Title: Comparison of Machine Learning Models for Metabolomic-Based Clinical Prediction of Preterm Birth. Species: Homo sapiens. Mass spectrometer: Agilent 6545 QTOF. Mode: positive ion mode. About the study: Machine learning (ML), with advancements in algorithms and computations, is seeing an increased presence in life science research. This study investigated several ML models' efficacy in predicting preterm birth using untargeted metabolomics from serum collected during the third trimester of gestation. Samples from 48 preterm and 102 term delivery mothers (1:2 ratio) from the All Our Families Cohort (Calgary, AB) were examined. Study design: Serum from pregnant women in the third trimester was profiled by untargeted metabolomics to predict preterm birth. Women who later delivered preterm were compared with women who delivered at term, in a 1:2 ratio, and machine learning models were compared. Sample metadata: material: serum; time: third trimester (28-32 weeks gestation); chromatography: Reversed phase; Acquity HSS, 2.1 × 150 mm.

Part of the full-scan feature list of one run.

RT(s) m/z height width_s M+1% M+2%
829 286.906 5.4e2 37 - -
830 105.953 6.4e2 53 - -
833 243.884 1.7e3 34 - -
833 245.880 7.0e2 32 - -
835 115.964 1.2e3 33 - -
838 284.910 1.4e3 34 - -
838 69.994 7.6e2 25 - -
839 522.596 1.3e3 77 - -
840 91.504 1.3e3 33 - -
844 591.458 5.5e2 4 - -
844 341.198 7.7e2 7 - -
844 542.477 3.6e3 4 - -
844 640.550 3.3e3 5 32 -
844 661.437 7.0e2 5 - -
845 199.169 6.5e2 4 - -
845 563.365 6.2e2 4 - -
845 541.383 2.2e3 3 34 -
845 595.492 8.2e2 6 35 -
845 450.211 7.9e2 6 - -
845 543.480 1.1e3 4 - -
845 140.068 5.6e2 4 - -
846 382.224 1.1e3 7 - -
846 427.245 5.6e2 7 - -
860 619.489 6.2e2 7 - -
861 103.955 1.4e3 45 - -
864 436.341 8.5e2 5 - -
864 413.265 2.4e3 5 20 -
866 365.135 1.1e3 96 - -
867 118.122 3.0e3 94 - -
867 393.296 1.2e3 4 26 -
871 651.214 5.9e2 4 - -
873 629.234 2.5e3 5 30 -
873 299.139 3.6e3 6 - -
873 283.108 3.1e3 4 - -
873 603.220 8.7e2 4 33 -
873 306.097 5.2e2 4 - -
873 284.115 3.1e3 5 30 -
873 581.238 2.1e3 4 42 -
873 583.253 1.5e3 4 - -
874 607.251 1.8e3 5 31 -
